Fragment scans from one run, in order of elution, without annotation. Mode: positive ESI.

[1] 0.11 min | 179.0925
137.082:999 95.061:167 179.092:166 161.082:31 120.056:26 110.072:18

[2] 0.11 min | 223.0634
223.063:999 89.060:778 133.086:429 149.023:339 195.122:337 177.054:117 114.057:50

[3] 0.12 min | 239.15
210.921:999 215.938:943 89.060:918 192.910:810 133.086:557 117.960:500 233.937:261 135.970:214 239.149:176 84.960:166

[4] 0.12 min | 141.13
116.972:999 118.967:697 112.967:689 117.946:333 135.956:318 117.980:235 126.972:212 130.977:206 117.959:180 96.972:156

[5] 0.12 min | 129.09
118.967:999 86.007:200 88.969:91 100.957:74 111.968:73 105.955:66 123.966:59 87.956:50 113.964:48 85.007:46

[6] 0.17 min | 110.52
87.005:999 88.005:319 97.010:269 96.010:161 77.999:52 90.948:28 106.015:20 108.959:12

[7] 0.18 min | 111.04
88.005:999 97.010:692 87.004:64 106.015:39 78.999:21 98.962:18 79.018:12

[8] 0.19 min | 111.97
89.002:999 98.008:795 88.953:216 88.005:89 111.969:88 107.013:60 97.010:58 106.963:35 100.957:14

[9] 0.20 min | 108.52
86.007:999 88.005:450 97.010:313 95.012:142 85.007:83 77.002:54 81.070:43 85.946:39 88.953:21 106.015:16

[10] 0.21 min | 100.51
89.002:999 98.008:763 88.005:45 76.934:37 79.997:25 97.010:23 83.050:19 83.086:16 94.944:16 86.942:15

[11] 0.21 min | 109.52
87.005:999 96.010:116 77.999:69 86.007:61 90.948:35 89.003:15

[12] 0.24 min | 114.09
90.948:999 114.092:399 108.958:147 96.081:16

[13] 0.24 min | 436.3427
149.023:999 167.034:359 279.159:170 113.133:55 96.980:52 321.070:48 345.935:47 376.187:45

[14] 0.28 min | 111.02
88.005:999 97.010:756 87.005:248 79.019:129 106.015:55 83.050:42 96.010:23 93.070:23 91.055:10

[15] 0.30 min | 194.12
194.118:999 170.973:467 135.044:225 142.978:114 188.925:89 141.970:65 82.934:23 107.049:20 170.914:18 156.958:17

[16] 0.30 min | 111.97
88.953:999 98.008:569 89.002:559 111.969:338 106.963:180 107.013:52 97.010:23 87.005:23 94.066:23

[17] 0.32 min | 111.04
88.005:999 97.010:653 87.004:145 83.050:39 106.015:38 96.009:35 79.019:31 93.070:27

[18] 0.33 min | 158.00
125.003:999 111.969:524 106.992:510 97.008:284 129.979:189 102.092:102 139.963:75 78.998:57 88.953:51 113.964:17

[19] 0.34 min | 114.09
90.948:999 114.092:483 108.959:180 79.055:25 96.081:20

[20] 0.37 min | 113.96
90.948:999 113.964:376 108.958:175 79.055:36 96.081:25

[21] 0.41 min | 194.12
194.117:999 170.973:430 135.044:209 141.970:115 142.979:112 188.924:73 82.934:21 113.964:18 152.962:15 170.913:15

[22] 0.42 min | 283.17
89.060:999 133.086:676 177.112:219 259.894:72 231.899:60 227.961:56 201.798:43 86.005:36

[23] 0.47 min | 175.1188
175.119:999 116.071:409 158.092:186 130.097:147 157.108:44 112.087:42 130.086:35 84.081:26 115.087:17 114.103:12

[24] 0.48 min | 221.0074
197.992:999 179.981:899 100.025:191 90.977:123 178.065:89 203.103:56 221.008:51 160.055:47 202.996:45 104.107:42

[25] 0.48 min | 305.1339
158.912:999 237.069:643 122.925:341 191.076:255 236.906:99 287.125:89 186.076:86 90.977:36 169.095:33 185.069:29

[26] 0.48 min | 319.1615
319.161:999 182.891:230 301.150:191 250.879:105 204.098:95 90.977:79 204.956:74 198.866:71 164.921:62 191.077:44

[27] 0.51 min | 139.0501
139.050:999 121.040:613 95.061:116 93.045:77 97.040:14 84.081:8

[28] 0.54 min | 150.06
104.053:999 133.032:710 102.055:253 150.058:147 87.027:81 84.045:47 88.076:30 114.055:20 105.963:19 85.029:18

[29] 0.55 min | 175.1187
175.119:999 116.071:452 158.092:191 130.097:164 112.076:154 115.087:79 157.108:45 157.061:41 129.102:40 112.087:40

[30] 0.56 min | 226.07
226.068:999 220.981:254 209.128:50 192.986:24 209.093:20 202.969:19 161.992:11 83.061:10 180.113:10 84.081:9

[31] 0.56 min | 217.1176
116.071:999 129.102:511 84.081:343 130.086:204 147.113:202 158.081:139 199.107:130 154.122:90 200.128:85 200.103:75

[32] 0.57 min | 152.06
152.057:999 129.020:445 101.025:163 128.019:98 106.004:82 147.031:73 119.036:51 111.010:49 106.049:48 100.025:48

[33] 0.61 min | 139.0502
139.050:999 121.040:608 95.061:131 93.045:68 97.040:17

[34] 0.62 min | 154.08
154.084:999 95.061:395 112.087:119 136.087:114 131.019:108 149.008:66 109.959:55 130.017:50 100.025:32 102.022:31

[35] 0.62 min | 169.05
128.019:999 146.030:198 100.025:137 110.009:117 152.070:94 118.035:54 105.004:51 86.993:29 82.014:22 151.086:19

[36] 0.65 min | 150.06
104.053:999 133.032:773 102.055:246 150.058:155 87.027:69 84.045:21 105.963:20 85.029:19 114.055:13 105.037:11

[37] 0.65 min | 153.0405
153.041:999 130.017:706 102.022:255 110.035:165 148.027:129 107.001:125 112.006:97 120.032:84 88.991:59 84.012:51

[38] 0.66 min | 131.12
114.092:999 131.118:164 85.085:110 85.029:89 103.024:62 85.048:53 121.035:40 84.081:29 105.004:26 84.045:19

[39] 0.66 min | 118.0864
118.086:999 101.060:305 100.076:100 83.050:31 100.025:19

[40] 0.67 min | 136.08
91.055:999 119.049:764 131.019:71 118.065:41 107.050:30 109.065:25

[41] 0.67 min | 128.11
100.025:999 105.004:718 86.993:531 82.014:379 118.035:296 82.066:272 110.009:232 123.014:97 128.107:38

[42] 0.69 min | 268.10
136.062:999 268.103:268 137.046:106 132.102:32 118.086:21 152.057:14 86.097:11

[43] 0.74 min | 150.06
104.053:999 133.032:772 102.055:255 150.058:161 87.027:78 84.045:30 105.963:29 85.029:19 86.097:18 132.102:11

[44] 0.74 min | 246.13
200.128:999 246.133:720 182.117:308 228.123:139 86.097:82 229.118:62 129.102:52 218.138:52 183.113:43 164.107:37

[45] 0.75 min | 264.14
246.133:999 228.123:493 200.128:477 218.139:241 182.117:76 86.097:63 132.102:46 131.058:35 210.112:28 144.102:16

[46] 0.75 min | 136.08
91.055:999 119.049:742 118.066:50 107.049:48 100.025:19 109.065:14 131.018:14 116.074:11

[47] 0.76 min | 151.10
128.019:999 89.060:440 100.025:363 105.004:164 146.030:153 110.009:131 118.035:112 86.993:88 123.044:85 82.014:85

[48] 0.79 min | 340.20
132.102:999 209.102:399 86.097:262 163.096:158 191.091:90 103.039:45 87.044:26

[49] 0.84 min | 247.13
118.086:999 247.129:335 184.097:231 230.102:219 130.050:161 84.045:157 229.117:64 86.097:58 183.111:45 201.133:36

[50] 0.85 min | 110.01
105.004:999 100.025:549 87.004:398 86.993:330 82.014:94 96.010:47 77.999:19 90.948:14

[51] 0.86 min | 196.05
191.040:999 173.029:508 90.063:307 89.060:306 134.089:142 172.992:88 133.086:49 144.997:48 152.056:40 130.982:31

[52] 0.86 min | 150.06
104.053:999 133.032:730 102.055:266 150.058:168 105.963:91 87.027:76 108.053:29 84.045:29 114.055:28 116.966:27

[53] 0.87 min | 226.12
209.092:999 181.097:213 163.096:86 191.091:77 103.039:62 226.119:61 84.045:32 89.060:29 87.045:28 195.122:18

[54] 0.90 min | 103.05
95.050:999 86.097:483 77.039:87 84.960:84

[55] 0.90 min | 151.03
128.019:999 100.025:375 105.004:210 146.030:172 89.060:148 118.035:130 110.009:121 86.993:92 123.044:70 82.014:67

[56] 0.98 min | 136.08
91.055:999 119.049:588 130.982:158 116.967:108 96.042:81 84.081:42 118.065:41 108.081:38 125.045:36 131.975:26

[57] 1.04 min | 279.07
233.069:999 251.080:779 116.071:713 136.076:504 279.074:343 149.023:335 207.054:195 163.027:99 189.043:66 150.058:57

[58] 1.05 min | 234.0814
234.081:999 112.087:243 144.102:111 188.146:90 105.003:74 104.019:35 188.091:31 75.064:29 128.884:24 123.125:22

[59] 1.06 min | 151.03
128.019:999 100.025:354 146.030:184 105.004:175 89.060:171 118.035:131 110.009:104 86.993:82 82.014:65 123.044:42

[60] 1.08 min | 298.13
280.117:999 262.107:556 234.112:356 253.128:216 252.121:93 216.101:81 298.129:75 120.081:65 207.122:62 244.097:40

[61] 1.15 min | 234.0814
112.087:999 234.081:555 188.148:414 146.027:280 133.105:276 192.033:263 75.064:261 132.102:261 144.102:179 86.097:84

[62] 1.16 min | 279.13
116.071:999 136.076:796 279.134:605 149.023:310 233.069:251 251.080:223 262.107:85 207.054:66 215.138:57 132.065:42

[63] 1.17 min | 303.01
223.056:999 221.059:177 303.012:106 186.090:81 206.029:29 185.082:27

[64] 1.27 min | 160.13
113.964:999 160.133:842 131.974:425 101.060:176 90.948:126 141.959:106 129.953:47 100.076:45 147.964:36 135.945:25

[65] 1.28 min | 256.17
239.149:999 133.086:566 89.060:498 177.112:111 176.126:64 151.096:64 195.123:46 175.097:14 232.924:14

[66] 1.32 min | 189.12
132.102:999 86.097:834 143.118:779 189.123:118 165.981:66 75.056:39 130.050:30 171.113:14 172.153:13 84.081:13

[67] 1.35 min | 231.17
86.097:999 231.171:430 129.102:219 84.081:127 147.113:113 130.086:73 168.138:50 116.071:32 185.165:31 213.160:19

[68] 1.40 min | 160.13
113.964:999 160.133:416 131.974:414 90.948:117 101.060:100 141.959:95 129.954:48 147.962:42 135.946:30 128.951:28

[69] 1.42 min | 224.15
200.972:999 155.974:496 156.983:262 177.957:225 178.087:191 174.993:78 162.055:66 153.959:58

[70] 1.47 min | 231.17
86.097:999 231.170:156 118.086:24 185.165:22 129.102:16

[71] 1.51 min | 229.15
116.071:999 86.097:492 183.113:26

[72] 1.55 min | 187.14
145.133:999 128.107:730 86.097:490 163.940:466 187.143:460 181.951:265 128.951:213 123.945:183 105.935:172 131.118:165

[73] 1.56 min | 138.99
126.044:999 115.970:539 113.036:326 104.031:205 91.023:139 119.002:131 116.972:117 117.038:105 113.964:67 121.028:62

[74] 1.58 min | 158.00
125.003:999 106.992:417 97.008:279 111.969:147 112.076:105 129.979:61 78.997:44 102.092:35 158.003:18 87.044:18

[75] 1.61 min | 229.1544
116.071:999 229.154:542 86.097:504 183.112:12 183.149:12

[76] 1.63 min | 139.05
126.044:999 139.051:726 115.970:419 113.036:417 104.031:260 91.023:154 117.039:151 119.002:105 116.972:62 121.040:52

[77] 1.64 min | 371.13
371.127:999 223.042:828 312.089:640 133.086:458 89.060:443 167.070:357 300.089:225 250.106:177 240.152:114 211.041:96

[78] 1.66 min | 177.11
128.951:999 146.961:566 89.060:521 135.945:430 153.956:251 158.961:250 149.023:242 88.969:174 125.961:124 114.972:114

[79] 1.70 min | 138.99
126.044:999 113.036:371 115.970:301 104.031:232 91.023:120 117.038:120 119.002:116 116.972:62 137.012:56 135.049:50

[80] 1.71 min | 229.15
116.071:999 86.097:500

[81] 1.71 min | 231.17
86.097:999 231.170:273 185.165:110 132.102:97 118.086:45 113.060:20 208.010:10

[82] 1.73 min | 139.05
126.044:999 139.051:716 115.970:406 113.036:346 104.031:240 91.023:161 117.038:143 119.002:117 135.049:65 116.972:55

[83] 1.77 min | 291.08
291.080:999 221.070:146 177.043:143 247.085:87 267.883:64 265.096:31 203.058:26 133.017:19 195.054:17 233.069:16

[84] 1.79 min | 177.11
128.951:999 89.060:703 146.961:567 135.945:323 153.956:276 158.962:210 149.023:195 125.961:166 88.969:151 177.112:120

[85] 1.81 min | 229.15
116.071:999 86.097:458

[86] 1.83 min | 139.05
126.044:999 139.051:827 113.036:432 115.970:313 104.031:284 91.023:166 119.002:139 117.038:136 135.049:79 137.012:77

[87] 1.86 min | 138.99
126.044:999 113.036:326 104.031:242 115.970:226 91.023:154 117.039:136 119.002:105 135.049:71 137.012:55 100.028:37

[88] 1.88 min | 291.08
291.080:999 221.070:147 177.043:101 247.085:74 265.095:54 133.017:44 195.054:35 203.059:30 151.028:14 207.054:12

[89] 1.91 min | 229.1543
116.071:999 86.097:440 229.155:299

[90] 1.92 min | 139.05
126.044:999 139.051:664 115.970:631 113.036:418 104.031:270 119.002:137 91.023:137 117.039:131 135.049:80 100.028:71

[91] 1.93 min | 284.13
239.149:999 133.086:239 89.060:204 177.112:53 151.096:29 195.123:26 221.103:17 103.039:11

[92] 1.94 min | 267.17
267.170:999 250.143:896 103.039:843 103.076:245 221.102:155 166.086:147 113.964:144 119.070:133 87.044:129 137.059:128

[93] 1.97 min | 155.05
113.964:999 131.974:518 149.961:291 90.948:168 131.951:126 119.951:102 126.972:91 103.957:86 83.931:72 146.042:71

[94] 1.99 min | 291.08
291.081:999 221.070:136 177.043:103 247.085:76 265.096:40 203.059:37 133.017:32 207.054:15 195.054:15 259.114:13

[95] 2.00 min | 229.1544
116.071:999 86.097:429 229.155:332

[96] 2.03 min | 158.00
125.003:999 106.992:486 97.008:262 111.969:166 129.979:61 78.998:50 140.107:45 158.003:24 102.092:21 88.953:17

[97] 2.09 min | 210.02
187.008:999 210.024:934 87.045:107 116.966:45 139.982:44 144.961:41 168.997:37 192.101:33 107.049:27 175.096:25

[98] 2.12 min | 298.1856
253.128:999 207.122:250 298.186:236 103.039:216 87.045:199 235.117:190 133.086:155 136.062:128 89.060:104 175.096:80

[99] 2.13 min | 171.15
171.149:999 89.071:456 83.086:67 125.059:26 99.051:14

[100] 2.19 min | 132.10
86.097:999 113.964:198 90.948:121 132.102:103 122.019:53 99.004:27 90.904:21 108.958:19

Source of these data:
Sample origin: Homo sapiens
Instrument: Q Exactive
Sample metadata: method: Q Exactive; material: feces
Data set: AMG SeedGrant
Repository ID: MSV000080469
